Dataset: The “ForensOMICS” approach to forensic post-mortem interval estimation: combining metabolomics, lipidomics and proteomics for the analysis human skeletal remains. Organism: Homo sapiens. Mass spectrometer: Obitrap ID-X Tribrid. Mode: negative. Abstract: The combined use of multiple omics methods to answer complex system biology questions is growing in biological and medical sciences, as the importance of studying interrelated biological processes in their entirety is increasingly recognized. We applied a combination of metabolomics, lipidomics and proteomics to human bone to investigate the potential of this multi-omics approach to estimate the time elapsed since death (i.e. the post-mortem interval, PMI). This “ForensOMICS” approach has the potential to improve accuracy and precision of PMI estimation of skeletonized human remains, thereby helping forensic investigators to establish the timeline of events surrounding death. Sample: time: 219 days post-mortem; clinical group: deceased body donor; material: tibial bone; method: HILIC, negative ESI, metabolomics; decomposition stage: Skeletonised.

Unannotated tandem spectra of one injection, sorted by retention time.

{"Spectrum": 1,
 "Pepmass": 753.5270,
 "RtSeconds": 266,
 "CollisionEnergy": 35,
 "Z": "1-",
 "ions": [[130.086, 7], [168.113, 8], [186.123, 7], [199.180, 3], [243.170, 3], [308.294, 3], [312.264, 2], [377.316, 3], [425.275, 8], [460.388, 40], [478.398, 45], [508.409, 14], [717.550, 100], [753.526, 66]]}

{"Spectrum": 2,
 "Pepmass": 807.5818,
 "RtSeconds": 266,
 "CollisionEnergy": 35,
 "ions": [[151.110, 22], [192.806, 25], [238.167, 22], [274.214, 23], [298.789, 24], [311.722, 26], [362.742, 29], [405.805, 25], [460.389, 27], [485.803, 26], [523.628, 29], [629.520, 23], [717.552, 100]]}

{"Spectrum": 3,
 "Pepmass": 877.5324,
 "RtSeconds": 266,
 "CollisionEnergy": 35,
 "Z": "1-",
 "ions": [[92.857, 2], [93.964, 3], [96.864, 3], [99.925, 4], [100.933, 83], [106.877, 3], [115.920, 60], [116.040, 3], [118.896, 4], [132.012, 4], [134.954, 5], [158.974, 100], [307.069, 6], [328.253, 5], [468.534, 5]]}

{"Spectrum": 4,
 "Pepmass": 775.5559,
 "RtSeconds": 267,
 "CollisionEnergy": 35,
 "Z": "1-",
 "ions": [[97.995, 24], [110.052, 28], [110.057, 24], [153.131, 43], [361.669, 50], [361.693, 46], [490.976, 42], [641.599, 46], [691.536, 100], [730.552, 88]]}

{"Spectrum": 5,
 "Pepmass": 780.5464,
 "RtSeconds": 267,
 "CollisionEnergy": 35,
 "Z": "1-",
 "ions": [[90.099, 16], [98.005, 17], [117.893, 21], [119.030, 19], [127.050, 20], [342.749, 31], [371.186, 34], [565.629, 31], [574.642, 31], [580.453, 30], [596.530, 28], [682.396, 31], [720.536, 42], [744.569, 100], [780.547, 97]]}

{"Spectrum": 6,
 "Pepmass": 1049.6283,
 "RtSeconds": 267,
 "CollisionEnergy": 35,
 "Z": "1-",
 "ions": [[107.132, 3], [120.969, 4], [125.884, 4], [254.775, 5], [288.279, 5], [324.750, 6], [345.864, 6], [365.161, 6], [380.274, 5], [451.189, 6], [458.869, 5], [481.472, 5], [554.237, 7], [586.333, 7], [671.454, 10], [697.332, 6], [725.909, 6], [1003.623, 100]]}

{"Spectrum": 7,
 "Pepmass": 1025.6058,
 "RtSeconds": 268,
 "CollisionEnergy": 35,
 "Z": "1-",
 "ions": [[124.956, 31], [233.126, 46], [773.958, 49], [805.916, 51], [989.627, 100]]}

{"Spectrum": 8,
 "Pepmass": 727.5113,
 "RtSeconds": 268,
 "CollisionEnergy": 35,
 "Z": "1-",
 "ions": [[112.985, 31], [132.856, 19], [156.818, 14], [164.049, 15], [296.122, 15], [350.405, 15], [434.375, 34], [452.385, 33], [482.397, 23], [497.875, 15], [526.268, 17], [683.215, 17], [691.540, 100], [727.517, 88]]}

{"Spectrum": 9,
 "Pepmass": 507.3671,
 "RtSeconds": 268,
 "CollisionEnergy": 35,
 "ions": [[82.019, 57], [161.185, 56], [461.339, 100], [465.270, 59]]}

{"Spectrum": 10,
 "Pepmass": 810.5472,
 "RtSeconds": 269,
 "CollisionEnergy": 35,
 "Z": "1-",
 "ions": [[94.985, 3], [96.969, 6], [129.095, 5], [145.022, 5], [159.028, 5], [191.109, 5], [245.749, 5], [264.114, 6], [279.701, 6], [363.314, 7], [377.978, 7], [648.494, 35], [810.547, 100]]}

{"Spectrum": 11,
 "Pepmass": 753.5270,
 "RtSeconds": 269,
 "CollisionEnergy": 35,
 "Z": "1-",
 "ions": [[130.087, 6], [168.113, 8], [199.180, 4], [254.315, 3], [256.118, 3], [277.893, 3], [308.294, 5], [312.263, 5], [377.315, 6], [411.916, 4], [425.275, 7], [460.388, 38], [478.398, 35], [508.410, 10], [515.774, 3], [552.050, 3], [570.152, 3], [658.169, 3], [717.550, 100], [753.525, 65]]}

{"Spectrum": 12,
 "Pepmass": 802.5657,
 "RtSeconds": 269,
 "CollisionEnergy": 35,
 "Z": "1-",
 "ions": [[88.087, 10], [100.933, 10], [108.118, 12], [119.030, 12], [123.834, 12], [198.762, 16], [460.388, 20], [478.399, 37], [555.974, 17], [652.761, 19], [717.550, 100], [786.987, 18]]}

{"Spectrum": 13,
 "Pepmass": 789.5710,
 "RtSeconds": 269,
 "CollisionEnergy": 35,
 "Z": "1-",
 "ions": [[115.066, 4], [125.841, 4], [135.103, 4], [145.031, 4], [152.128, 5], [153.176, 4], [161.123, 4], [168.113, 6], [170.900, 4], [181.959, 5], [186.123, 5], [218.788, 5], [230.886, 5], [256.069, 5], [432.740, 6], [486.405, 25], [492.112, 6], [504.415, 21], [534.426, 20], [607.922, 6], [743.566, 100]]}

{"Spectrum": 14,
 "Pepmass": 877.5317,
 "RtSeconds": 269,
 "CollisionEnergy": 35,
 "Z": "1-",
 "ions": [[95.888, 5], [96.955, 7], [100.933, 80], [115.920, 56], [147.848, 8], [158.974, 100], [169.796, 9], [208.992, 10], [320.088, 11], [373.040, 10], [404.651, 10], [412.205, 9], [473.360, 11], [503.340, 12]]}

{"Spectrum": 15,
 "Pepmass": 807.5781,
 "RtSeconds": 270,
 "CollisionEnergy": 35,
 "ions": [[98.940, 34], [143.098, 40], [148.933, 52], [169.090, 52], [235.730, 61], [290.252, 70], [457.367, 68], [629.521, 63], [686.193, 60], [717.548, 100]]}

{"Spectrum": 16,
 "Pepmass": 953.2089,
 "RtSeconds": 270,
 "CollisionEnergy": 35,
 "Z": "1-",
 "ions": [[115.151, 61], [137.908, 72], [149.009, 79], [175.118, 82], [223.027, 100], [341.230, 97], [379.900, 90], [431.309, 87]]}

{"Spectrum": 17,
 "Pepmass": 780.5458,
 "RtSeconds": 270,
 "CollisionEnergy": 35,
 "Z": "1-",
 "ions": [[93.031, 20], [98.966, 27], [147.956, 32], [149.845, 40], [173.089, 37], [308.290, 38], [310.661, 36], [333.887, 42], [487.406, 43], [723.715, 52], [744.571, 100], [780.551, 85]]}

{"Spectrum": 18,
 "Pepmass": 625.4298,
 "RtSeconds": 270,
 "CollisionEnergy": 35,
 "ions": [[77.071, 25], [105.910, 20], [158.975, 23], [267.214, 80], [311.204, 60], [313.220, 100], [315.060, 30], [315.154, 23], [351.684, 26], [352.083, 21], [373.793, 18], [381.840, 20], [447.160, 26], [516.005, 22], [542.671, 21], [579.255, 31], [625.433, 33]]}

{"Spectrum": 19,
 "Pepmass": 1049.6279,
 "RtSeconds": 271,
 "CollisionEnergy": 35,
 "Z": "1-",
 "ions": [[148.021, 5], [247.773, 6], [312.788, 6], [316.386, 6], [674.381, 7], [874.568, 7], [1003.624, 100]]}

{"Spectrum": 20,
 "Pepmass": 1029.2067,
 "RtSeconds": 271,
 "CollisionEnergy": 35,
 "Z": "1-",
 "ions": [[134.178, 72], [165.040, 98], [223.027, 86], [537.539, 100], [885.711, 93]]}

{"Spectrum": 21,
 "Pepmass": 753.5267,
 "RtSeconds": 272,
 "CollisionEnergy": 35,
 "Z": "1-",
 "ions": [[110.106, 4], [119.145, 4], [120.916, 5], [130.087, 8], [163.804, 6], [168.113, 7], [186.124, 8], [205.039, 7], [213.779, 7], [218.202, 7], [253.204, 6], [390.860, 7], [456.917, 7], [460.389, 44], [478.399, 44], [482.739, 7], [508.410, 19], [609.855, 8], [676.114, 8], [717.551, 100], [753.526, 54]]}

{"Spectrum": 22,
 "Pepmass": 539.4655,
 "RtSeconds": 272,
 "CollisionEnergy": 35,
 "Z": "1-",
 "ions": [[78.073, 4], [92.914, 5], [103.043, 3], [186.142, 4], [244.167, 4], [275.981, 4], [313.899, 4], [395.185, 5], [421.983, 4], [465.429, 12], [539.466, 100]]}

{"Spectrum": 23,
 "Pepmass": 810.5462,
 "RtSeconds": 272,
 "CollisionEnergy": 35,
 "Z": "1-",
 "ions": [[138.982, 12], [169.038, 10], [258.936, 16], [410.760, 17], [471.251, 16], [648.495, 24], [681.890, 15], [716.546, 19], [810.546, 100]]}

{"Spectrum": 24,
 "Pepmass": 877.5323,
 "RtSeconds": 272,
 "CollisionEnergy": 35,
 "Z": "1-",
 "ions": [[100.933, 66], [113.153, 17], [115.920, 46], [150.902, 20], [153.852, 26], [158.974, 100], [375.155, 30], [375.954, 31], [718.094, 27], [722.054, 29], [816.539, 29]]}

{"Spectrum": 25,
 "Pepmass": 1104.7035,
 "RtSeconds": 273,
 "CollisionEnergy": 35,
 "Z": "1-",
 "ions": [[104.856, 8], [131.059, 8], [173.196, 10], [210.818, 9], [217.768, 9], [290.738, 12], [307.991, 12], [313.046, 14], [601.333, 16], [631.704, 11], [718.501, 11], [734.933, 12], [958.862, 12], [969.482, 12], [1024.701, 100], [1068.724, 29]]}

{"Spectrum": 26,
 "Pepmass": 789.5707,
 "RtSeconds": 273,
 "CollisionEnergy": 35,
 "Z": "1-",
 "ions": [[103.043, 7], [106.057, 6], [126.074, 8], [142.942, 7], [148.867, 7], [199.155, 9], [221.835, 9], [317.241, 12], [337.779, 10], [486.406, 29], [504.414, 25], [534.427, 11], [587.998, 12], [743.566, 100]]}

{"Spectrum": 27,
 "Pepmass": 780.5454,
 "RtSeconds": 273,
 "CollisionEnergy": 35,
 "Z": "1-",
 "ions": [[101.980, 22], [104.858, 24], [115.882, 23], [118.869, 31], [139.061, 34], [168.957, 39], [349.848, 44], [353.310, 38], [556.268, 38], [744.573, 64], [780.543, 100]]}

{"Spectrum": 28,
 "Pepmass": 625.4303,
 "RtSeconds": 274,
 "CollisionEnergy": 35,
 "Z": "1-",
 "ions": [[111.091, 14], [115.920, 14], [125.087, 14], [145.933, 15], [158.975, 18], [170.201, 21], [216.943, 16], [221.154, 19], [236.104, 22], [242.895, 14], [267.214, 68], [311.204, 100], [313.219, 90], [315.062, 18], [422.933, 15], [447.157, 39], [579.255, 19], [625.429, 49]]}

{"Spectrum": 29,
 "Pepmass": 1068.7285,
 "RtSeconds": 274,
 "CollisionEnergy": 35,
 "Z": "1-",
 "ions": [[110.939, 15], [114.127, 17], [118.922, 18], [219.270, 26], [715.041, 27], [756.423, 29], [1024.703, 100], [1030.664, 40], [1068.724, 52]]}

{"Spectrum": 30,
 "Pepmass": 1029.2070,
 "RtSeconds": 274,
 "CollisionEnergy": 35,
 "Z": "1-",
 "ions": [[116.131, 71], [131.096, 57], [132.973, 61], [154.022, 89], [230.861, 95], [282.731, 80], [347.722, 88], [386.231, 87], [396.129, 85], [510.186, 96], [749.688, 87], [830.933, 100]]}

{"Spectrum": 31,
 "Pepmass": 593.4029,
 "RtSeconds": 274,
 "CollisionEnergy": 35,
 "ions": [[124.854, 64], [197.807, 78], [212.053, 72], [244.208, 83], [340.068, 75], [358.969, 100], [419.976, 70], [475.229, 82], [515.862, 72]]}

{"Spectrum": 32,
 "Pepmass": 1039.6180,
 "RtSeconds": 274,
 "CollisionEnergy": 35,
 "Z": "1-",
 "ions": [[121.152, 12], [244.290, 14], [379.264, 17], [398.745, 19], [665.621, 18], [959.623, 20], [1003.643, 100]]}

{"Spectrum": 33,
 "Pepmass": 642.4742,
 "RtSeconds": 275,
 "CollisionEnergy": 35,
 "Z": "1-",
 "ions": [[79.098, 5], [99.937, 6], [132.984, 6], [155.934, 6], [246.947, 6], [281.972, 7], [464.272, 13], [506.321, 11], [596.371, 12], [642.475, 100]]}

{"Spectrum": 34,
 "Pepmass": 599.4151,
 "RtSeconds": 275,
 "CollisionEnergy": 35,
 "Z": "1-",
 "ions": [[77.022, 40], [108.077, 38], [109.077, 44], [241.198, 88], [267.214, 91], [267.291, 37], [285.188, 73], [313.220, 64], [368.687, 40], [395.474, 36], [463.272, 100], [465.501, 40], [553.325, 62]]}

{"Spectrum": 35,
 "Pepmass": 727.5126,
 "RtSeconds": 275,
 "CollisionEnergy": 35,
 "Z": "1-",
 "ions": [[112.986, 24], [281.896, 15], [321.187, 15], [329.743, 14], [448.391, 32], [466.402, 36], [496.413, 13], [582.840, 16], [631.948, 16], [652.790, 15], [691.539, 100], [727.517, 76]]}

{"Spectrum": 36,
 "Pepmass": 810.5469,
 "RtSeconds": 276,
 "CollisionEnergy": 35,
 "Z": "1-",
 "ions": [[95.124, 6], [107.074, 6], [116.091, 7], [117.943, 7], [118.100, 7], [259.021, 13], [271.913, 10], [391.906, 11], [422.445, 11], [600.353, 12], [810.547, 100]]}

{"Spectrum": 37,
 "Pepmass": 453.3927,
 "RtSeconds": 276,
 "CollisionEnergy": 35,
 "ions": [[112.985, 100], [115.846, 5], [142.994, 6], [180.911, 10], [180.972, 11], [227.200, 25], [248.899, 20], [248.959, 25], [255.727, 7], [263.113, 6], [316.885, 11], [337.828, 6]]}

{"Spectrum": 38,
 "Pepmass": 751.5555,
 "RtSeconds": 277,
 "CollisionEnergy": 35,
 "ions": [[98.890, 7], [112.985, 10], [124.877, 9], [137.169, 10], [148.021, 9], [154.100, 10], [182.917, 12], [215.861, 13], [448.387, 23], [457.223, 14], [466.400, 33], [705.551, 100]]}

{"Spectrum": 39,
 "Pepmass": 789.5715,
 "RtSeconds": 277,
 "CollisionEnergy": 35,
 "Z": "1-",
 "ions": [[104.012, 6], [155.884, 8], [164.800, 9], [265.771, 11], [266.093, 11], [313.840, 10], [334.310, 10], [486.404, 30], [504.414, 31], [511.047, 11], [696.757, 11], [709.690, 12], [743.566, 100]]}

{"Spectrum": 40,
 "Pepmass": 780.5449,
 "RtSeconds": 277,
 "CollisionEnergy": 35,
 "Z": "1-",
 "ions": [[88.050, 16], [119.972, 21], [130.999, 23], [173.960, 28], [196.918, 26], [308.026, 33], [329.312, 35], [338.313, 34], [391.863, 32], [417.129, 35], [517.976, 35], [569.110, 33], [632.663, 37], [637.248, 34], [744.571, 42], [780.536, 100]]}

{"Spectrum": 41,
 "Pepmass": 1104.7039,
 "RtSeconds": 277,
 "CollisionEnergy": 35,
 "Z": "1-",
 "ions": [[105.117, 11], [120.999, 10], [172.905, 13], [214.114, 17], [284.020, 15], [402.677, 18], [413.720, 17], [460.018, 20], [521.889, 19], [577.718, 17], [631.007, 18], [665.184, 20], [1024.701, 100], [1086.966, 19]]}

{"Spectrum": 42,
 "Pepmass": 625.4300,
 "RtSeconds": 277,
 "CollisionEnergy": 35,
 "ions": [[77.947, 19], [78.070, 18], [85.929, 18], [100.933, 34], [127.067, 18], [158.975, 33], [221.154, 27], [236.105, 26], [267.214, 88], [276.726, 19], [311.203, 100], [313.219, 90], [447.155, 28], [579.259, 22], [602.088, 24], [625.432, 42]]}

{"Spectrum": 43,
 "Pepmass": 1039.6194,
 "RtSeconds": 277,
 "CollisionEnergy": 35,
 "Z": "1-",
 "ions": [[100.973, 5], [103.113, 4], [216.222, 7], [369.249, 10], [374.184, 8], [379.864, 8], [387.993, 10], [390.176, 10], [553.456, 8], [577.871, 9], [959.619, 14], [1003.644, 100]]}

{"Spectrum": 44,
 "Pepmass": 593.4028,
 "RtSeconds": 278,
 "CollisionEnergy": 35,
 "ions": [[216.975, 83], [282.194, 92], [379.197, 95], [383.351, 100], [442.222, 83], [525.093, 82]]}

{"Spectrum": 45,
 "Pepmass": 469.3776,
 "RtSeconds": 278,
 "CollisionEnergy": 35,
 "ions": [[80.093, 3], [102.882, 3], [112.985, 5], [164.904, 3], [186.079, 4], [201.102, 3], [211.954, 3], [283.803, 3], [325.716, 3], [333.071, 7], [423.121, 5], [469.378, 100]]}

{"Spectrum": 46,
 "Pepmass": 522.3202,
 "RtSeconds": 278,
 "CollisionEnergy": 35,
 "ions": [[80.956, 77], [183.061, 75], [311.325, 100], [506.773, 87]]}

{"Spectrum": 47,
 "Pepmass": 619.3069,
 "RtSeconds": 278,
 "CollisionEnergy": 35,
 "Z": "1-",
 "ions": [[100.933, 100], [113.030, 8], [115.920, 57], [119.998, 9], [149.058, 9], [158.975, 93], [204.843, 9], [219.759, 10]]}

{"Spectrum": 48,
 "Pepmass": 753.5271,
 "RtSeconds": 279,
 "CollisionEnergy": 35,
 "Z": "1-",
 "ions": [[166.832, 10], [168.113, 11], [244.280, 13], [305.677, 13], [309.266, 12], [388.144, 13], [393.104, 13], [406.990, 13], [472.757, 14], [474.404, 38], [492.414, 39], [541.406, 12], [708.061, 11], [717.551, 100], [753.527, 73]]}

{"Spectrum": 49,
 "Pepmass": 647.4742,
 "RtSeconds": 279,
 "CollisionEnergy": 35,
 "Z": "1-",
 "ions": [[78.958, 32], [140.011, 30], [186.826, 21], [206.013, 19], [222.100, 19], [354.920, 18], [368.230, 20], [374.366, 20], [488.273, 20], [647.475, 100]]}

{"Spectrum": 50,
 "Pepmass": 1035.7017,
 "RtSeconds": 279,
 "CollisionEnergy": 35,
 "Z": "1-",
 "ions": [[113.912, 11], [123.879, 11], [142.839, 16], [194.782, 16], [213.970, 16], [226.755, 17], [262.302, 18], [279.191, 15], [281.987, 17], [368.191, 26], [394.336, 18], [456.746, 19], [486.238, 17], [495.243, 47], [542.036, 17], [550.448, 18], [578.511, 19], [720.096, 20], [901.644, 86], [945.669, 100], [989.693, 39]]}

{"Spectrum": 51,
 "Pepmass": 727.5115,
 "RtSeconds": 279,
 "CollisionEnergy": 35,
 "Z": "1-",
 "ions": [[112.986, 76], [155.198, 35], [216.221, 30], [283.191, 32], [466.402, 100], [538.421, 38], [691.539, 89], [727.513, 57]]}

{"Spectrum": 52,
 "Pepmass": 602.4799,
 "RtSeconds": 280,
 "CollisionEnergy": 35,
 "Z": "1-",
 "ions": [[81.113, 3], [90.104, 3], [92.916, 2], [94.044, 2], [193.249, 3], [200.109, 3], [333.211, 4], [358.188, 3], [452.251, 3], [602.480, 100]]}

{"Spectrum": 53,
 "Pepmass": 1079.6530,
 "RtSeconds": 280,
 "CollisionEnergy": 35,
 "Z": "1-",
 "ions": [[104.899, 6], [113.126, 7], [117.941, 8], [137.827, 8], [185.018, 9], [217.077, 10], [244.850, 11], [349.789, 11], [361.309, 11], [518.799, 12], [782.478, 12], [793.499, 12], [819.051, 13], [999.648, 36], [1043.674, 100]]}

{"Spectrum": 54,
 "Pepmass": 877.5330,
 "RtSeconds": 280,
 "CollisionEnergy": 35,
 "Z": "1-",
 "ions": [[100.933, 100], [113.077, 23], [115.920, 42], [154.982, 29], [158.974, 92], [182.169, 29], [183.843, 32], [192.238, 29], [211.085, 35], [226.930, 29], [232.144, 33], [257.956, 39], [405.912, 33], [410.777, 37], [440.723, 34], [504.384, 39], [785.153, 35]]}

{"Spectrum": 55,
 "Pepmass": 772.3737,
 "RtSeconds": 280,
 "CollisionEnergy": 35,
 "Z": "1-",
 "ions": [[92.879, 18], [100.933, 52], [115.920, 43], [116.034, 25], [120.008, 23], [130.052, 25], [158.975, 83], [182.803, 35], [244.916, 28], [261.112, 36], [266.170, 28], [282.270, 32], [462.285, 70], [473.021, 32], [476.783, 32], [594.379, 100], [695.612, 37], [726.480, 75], [727.785, 40]]}

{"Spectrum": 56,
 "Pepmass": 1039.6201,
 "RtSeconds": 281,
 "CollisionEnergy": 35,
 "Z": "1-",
 "ions": [[133.998, 11], [154.964, 13], [215.160, 14], [237.867, 14], [279.115, 15], [298.204, 14], [306.106, 16], [318.342, 15], [361.877, 16], [452.122, 16], [461.908, 16], [744.773, 17], [959.611, 27], [1003.642, 100]]}

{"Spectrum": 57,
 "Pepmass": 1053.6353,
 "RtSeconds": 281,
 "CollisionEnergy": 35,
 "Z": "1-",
 "ions": [[104.854, 3], [129.837, 4], [155.109, 4], [169.183, 4], [172.109, 5], [183.175, 6], [188.027, 4], [191.845, 4], [233.221, 4], [392.384, 5], [418.208, 11], [452.982, 5], [478.560, 5], [590.655, 6], [715.826, 5], [764.652, 5], [808.322, 5], [880.739, 5], [973.634, 30], [1017.659, 100], [1053.632, 7]]}

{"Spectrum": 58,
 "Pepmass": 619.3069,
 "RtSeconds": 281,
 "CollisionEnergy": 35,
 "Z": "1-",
 "ions": [[100.933, 77], [115.920, 43], [134.085, 13], [158.975, 100], [181.191, 15], [192.878, 12], [216.234, 14], [274.008, 13], [283.225, 14], [346.775, 15], [361.956, 17], [520.594, 15]]}

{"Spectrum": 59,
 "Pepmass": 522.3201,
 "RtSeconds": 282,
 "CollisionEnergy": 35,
 "ions": [[72.905, 63], [87.019, 83], [102.090, 72], [112.985, 100], [223.138, 66], [238.104, 67], [248.899, 85], [259.108, 78], [371.283, 65], [391.319, 69], [446.684, 71], [469.163, 85]]}

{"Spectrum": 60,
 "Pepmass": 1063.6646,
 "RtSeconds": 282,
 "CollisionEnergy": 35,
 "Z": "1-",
 "ions": [[106.995, 2], [110.123, 3], [113.887, 3], [179.116, 4], [191.855, 4], [228.810, 4], [252.822, 4], [263.139, 4], [402.049, 4], [418.208, 12], [452.373, 4], [536.249, 14], [677.326, 8], [955.622, 6], [973.634, 35], [1017.657, 100]]}

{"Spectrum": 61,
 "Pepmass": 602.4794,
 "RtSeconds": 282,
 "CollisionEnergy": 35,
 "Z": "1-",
 "ions": [[95.028, 1], [101.038, 2], [107.994, 1], [115.856, 2], [221.768, 1], [333.209, 2], [389.992, 2], [602.480, 100]]}

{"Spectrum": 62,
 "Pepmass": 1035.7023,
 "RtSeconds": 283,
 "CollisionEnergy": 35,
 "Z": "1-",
 "ions": [[104.920, 15], [114.127, 14], [120.910, 15], [121.892, 15], [127.063, 15], [128.958, 16], [151.847, 18], [217.979, 23], [362.920, 27], [495.002, 26], [495.239, 42], [901.647, 100], [907.067, 29], [945.672, 98], [989.702, 50]]}

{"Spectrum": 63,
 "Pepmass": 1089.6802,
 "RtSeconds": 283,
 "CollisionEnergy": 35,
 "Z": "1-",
 "ions": [[114.072, 4], [134.132, 5], [209.972, 6], [237.953, 6], [245.939, 5], [255.812, 6], [343.841, 6], [621.258, 7], [710.820, 6], [999.650, 23], [1043.674, 100]]}
